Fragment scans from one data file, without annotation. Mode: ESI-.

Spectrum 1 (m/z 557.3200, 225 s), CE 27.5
61.9883 [100] 68.9694 [5] 98.3354 [5]

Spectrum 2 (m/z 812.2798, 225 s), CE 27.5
69.0294 [14] 69.0563 [12] 112.9857 [100] 180.9728 [14]
248.9603 [20]

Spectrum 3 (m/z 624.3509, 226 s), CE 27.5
101.0244 [100] 255.2328 [27]

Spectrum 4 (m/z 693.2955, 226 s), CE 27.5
61.9883 [100] 129.9758 [99]

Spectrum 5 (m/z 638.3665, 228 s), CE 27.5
69.0653 [62] 115.0401 [100]

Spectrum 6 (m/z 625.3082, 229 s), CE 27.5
61.9883 [100] 101.0242 [81] 129.9756 [45]

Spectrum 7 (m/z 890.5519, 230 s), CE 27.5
69.1993 [100]

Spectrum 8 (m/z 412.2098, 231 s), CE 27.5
61.9883 [100]

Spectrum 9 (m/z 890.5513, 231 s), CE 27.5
69.1703 [81] 395.2190 [100]

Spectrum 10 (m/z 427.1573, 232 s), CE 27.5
99.9257 [99] 115.9207 [100] 116.9285 [36]

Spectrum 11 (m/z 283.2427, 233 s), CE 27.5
283.2418 [100] 283.2649 [16]

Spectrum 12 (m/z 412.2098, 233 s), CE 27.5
61.9883 [100]

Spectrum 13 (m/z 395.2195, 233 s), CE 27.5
59.0137 [17] 177.1648 [5] 229.1958 [21] 283.2429 [98]
327.2327 [100] 395.2197 [28]

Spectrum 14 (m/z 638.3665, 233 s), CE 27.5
115.0401 [100] 255.2334 [43]

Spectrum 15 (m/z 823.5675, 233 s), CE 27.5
98.3356 [100]

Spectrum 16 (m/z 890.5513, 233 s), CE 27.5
68.9326 [73] 395.2217 [100]

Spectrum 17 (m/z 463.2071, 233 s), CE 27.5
112.9857 [100] 283.2430 [31] 327.2328 [43] 395.2196 [60]

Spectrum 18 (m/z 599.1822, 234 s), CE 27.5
112.9856 [100] 395.2198 [46]

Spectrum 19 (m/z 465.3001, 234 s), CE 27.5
68.9656 [1] 69.0038 [1] 69.0167 [2] 69.0275 [1]
70.0059 [1] 205.1602 [1] 465.3004 [100]

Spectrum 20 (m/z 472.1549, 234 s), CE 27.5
68.9177 [16] 99.9258 [80] 115.9207 [100] 144.9235 [20]

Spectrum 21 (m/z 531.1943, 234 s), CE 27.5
112.9856 [100] 283.2433 [21] 327.2326 [35] 395.2196 [62]

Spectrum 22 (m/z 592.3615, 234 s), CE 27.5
307.2639 [100]

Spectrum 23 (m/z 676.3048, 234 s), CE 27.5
68.9998 [13] 112.9856 [100]

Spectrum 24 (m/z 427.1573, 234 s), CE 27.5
99.9258 [88] 115.9207 [100] 116.9285 [34] 427.1574 [13]

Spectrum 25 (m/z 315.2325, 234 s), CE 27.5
69.0006 [17] 271.2430 [35] 315.2323 [100]

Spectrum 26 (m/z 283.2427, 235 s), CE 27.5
283.2410 [100] 283.2656 [40]

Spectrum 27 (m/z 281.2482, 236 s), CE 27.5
68.9817 [6] 281.2485 [100]

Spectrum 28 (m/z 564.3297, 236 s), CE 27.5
101.0244 [100] 129.0555 [56] 255.2329 [51]

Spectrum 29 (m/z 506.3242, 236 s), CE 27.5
281.2484 [100]

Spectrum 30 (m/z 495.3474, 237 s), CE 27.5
439.3207 [24] 495.3478 [100]

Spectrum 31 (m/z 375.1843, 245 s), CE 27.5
102.9568 [46] 291.0908 [100] 359.1534 [97]

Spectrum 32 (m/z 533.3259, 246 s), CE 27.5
277.1223 [100]

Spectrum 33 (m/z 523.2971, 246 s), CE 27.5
68.9452 [73] 277.1221 [100]

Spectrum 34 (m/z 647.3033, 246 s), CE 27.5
115.9207 [100] 158.9753 [60]

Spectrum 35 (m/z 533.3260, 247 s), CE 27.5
68.9159 [58] 277.1221 [100]

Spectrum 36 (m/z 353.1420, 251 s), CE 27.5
99.9258 [44] 115.9207 [35] 116.9285 [95] 353.1420 [100]

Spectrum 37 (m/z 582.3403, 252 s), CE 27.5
69.2309 [100]

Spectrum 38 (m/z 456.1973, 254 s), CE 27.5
61.9883 [100] 129.9760 [39] 388.2105 [16]

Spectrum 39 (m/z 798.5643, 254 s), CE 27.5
68.9503 [100] 303.2329 [67]

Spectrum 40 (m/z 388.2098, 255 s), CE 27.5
61.9882 [100]

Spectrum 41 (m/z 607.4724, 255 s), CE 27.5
68.9595 [100]

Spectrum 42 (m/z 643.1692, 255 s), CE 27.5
112.9858 [100] 371.2178 [52]

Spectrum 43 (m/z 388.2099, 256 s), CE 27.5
61.9883 [100]

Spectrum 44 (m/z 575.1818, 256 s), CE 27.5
69.0502 [20] 112.9857 [100] 303.2325 [28] 371.2200 [46]

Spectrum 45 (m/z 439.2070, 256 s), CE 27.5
68.9358 [15] 112.9857 [98] 303.2327 [100] 371.2201 [75]

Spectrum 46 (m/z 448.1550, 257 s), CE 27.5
99.9257 [90] 115.9207 [100] 144.9231 [21]

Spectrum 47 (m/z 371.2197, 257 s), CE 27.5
259.2427 [14] 303.2327 [100] 371.2202 [14]

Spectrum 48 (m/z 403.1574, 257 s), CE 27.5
69.0859 [8] 99.9258 [100] 115.9207 [63] 116.9285 [57]
403.1576 [20]

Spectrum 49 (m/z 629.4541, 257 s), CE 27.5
69.1900 [27] 303.2328 [100]

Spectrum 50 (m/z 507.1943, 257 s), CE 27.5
112.9857 [100] 282.2521 [19] 303.2327 [66] 371.2197 [71]

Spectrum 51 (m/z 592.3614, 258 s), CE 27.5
68.9687 [100]
